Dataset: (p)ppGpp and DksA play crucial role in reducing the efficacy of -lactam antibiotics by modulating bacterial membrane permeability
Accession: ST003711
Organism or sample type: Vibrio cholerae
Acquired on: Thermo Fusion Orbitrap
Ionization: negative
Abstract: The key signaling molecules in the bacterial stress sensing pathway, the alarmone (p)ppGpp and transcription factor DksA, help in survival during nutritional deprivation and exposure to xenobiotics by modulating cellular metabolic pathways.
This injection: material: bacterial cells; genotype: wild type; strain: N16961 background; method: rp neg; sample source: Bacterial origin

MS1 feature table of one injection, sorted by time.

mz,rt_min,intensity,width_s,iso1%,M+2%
224.827,2.21,8.0e3,28,-,-
253.910,2.21,7.8e3,7,-,-
259.947,2.21,7.7e3,9,-,-
186.898,2.21,7.5e3,27,-,-
378.869,2.21,7.2e3,7,-,-
265.919,2.21,7.2e3,9,-,-
268.903,2.21,6.8e3,7,-,-
352.919,2.21,6.7e3,7,-,-
286.932,2.21,6.6e3,9,-,-
303.892,2.21,5.3e3,7,-,-
246.977,2.21,5.0e3,7,-,-
139.002,2.21,5.0e3,18,-,-
222.963,2.21,3.8e3,7,-,-
377.006,2.21,3.4e3,16,-,-
215.017,2.21,2.7e3,7,-,-
216.877,2.23,2.2e4,117,-,-
325.089,2.23,1.2e4,9,-,-
397.917,2.23,1.1e4,11,-,-
126.056,2.23,9.4e3,9,-,-
226.016,2.23,7.8e3,11,-,-
201.906,2.23,6.2e3,115,-,-
117.003,2.23,5.7e3,7,-,-
284.838,2.23,5.1e3,9,-,-
169.834,2.23,4.8e3,41,-,-
262.093,2.23,4.3e3,9,-,-
193.815,2.23,4.2e3,11,-,-
244.985,2.23,4.0e3,21,-,-
226.824,2.23,3.4e3,11,-,-
168.887,2.23,3.1e3,73,-,-
369.000,2.23,2.7e3,30,-,-
144.030,2.26,1.1e4,12,-,-
317.831,2.26,8.4e3,19,-,-
100.004,2.26,7.3e3,19,-,-
94.995,2.26,4.6e3,55,-,-
201.113,2.26,3.7e3,27,-,-
159.887,2.26,3.4e3,9,-,-
335.891,2.29,1.8e4,313,17,-
91.014,2.29,1.4e4,9,-,-
308.099,2.29,1.3e4,14,-,-
416.847,2.29,6.8e3,18,-,-
102.019,2.32,2.9e4,41,-,-
346.056,2.32,2.2e4,21,-,-
90.993,2.32,1.5e4,18,-,-
420.841,2.32,1.4e4,94,-,-
554.124,2.32,6.1e3,21,-,-
307.896,2.32,4.5e3,127,-,-
343.867,2.32,4.3e3,87,-,-
410.812,2.32,3.4e3,71,-,-
221.843,2.35,3.1e4,156,-,-
125.873,2.35,1.7e4,101,-,-
277.877,2.35,9.6e3,145,-,-
231.871,2.35,9.3e3,124,-,-
219.931,2.35,8.3e3,103,-,-
189.040,2.35,7.0e3,7,-,-
189.871,2.35,6.8e3,55,-,-
305.861,2.35,4.5e3,103,-,-
388.874,2.35,4.0e3,23,-,-
311.852,2.35,3.8e3,18,-,-
370.887,2.35,3.0e3,9,-,-
119.947,2.38,3.0e4,88,-,-
295.905,2.38,5.2e3,87,-,-
396.891,2.38,4.5e3,14,-,-
173.118,2.38,4.0e3,19,-,-
182.919,2.38,3.8e3,12,-,-
377.844,2.38,3.5e3,9,-,-
392.869,2.38,2.8e3,9,-,-
173.009,2.41,3.9e3,18,-,-
460.856,2.41,3.1e3,9,-,-
110.025,2.41,2.5e3,19,-,-
236.927,2.44,1.3e4,168,-,-
193.035,2.44,5.0e3,94,-,-
283.913,2.44,4.8e3,149,-,-
262.912,2.44,4.5e3,65,-,-
209.927,2.44,4.4e3,21,-,-
263.856,2.44,3.8e3,30,-,-
257.955,2.44,3.1e3,25,-,-
248.054,2.47,2.1e4,11,-,-
180.067,2.47,1.2e4,9,-,-
387.985,2.47,1.1e4,14,-,-
316.042,2.47,5.8e3,7,-,-
212.885,2.47,4.6e3,122,-,-
617.225,2.47,3.9e3,292,-,-
257.919,2.47,3.6e3,14,-,-
138.860,2.47,3.5e3,23,-,-
181.917,2.47,3.3e3,39,-,-
247.885,2.47,3.0e3,19,-,-
220.845,2.47,2.9e3,42,-,-
165.929,2.47,2.7e3,11,-,-
311.050,2.50,1.8e4,11,-,-
91.014,2.50,1.4e4,12,-,-
219.863,2.50,8.3e3,99,-,-
237.908,2.50,5.4e3,34,-,-
367.927,2.50,4.8e3,11,-,-
209.935,2.50,4.6e3,124,-,-
342.987,2.50,4.1e3,9,-,-
166.833,2.50,3.4e3,42,-,-
162.933,2.50,2.9e3,18,-,-
257.914,2.53,2.9e4,163,-,-
72.993,2.53,2.3e4,101,-,-
275.010,2.53,1.6e4,9,-,-
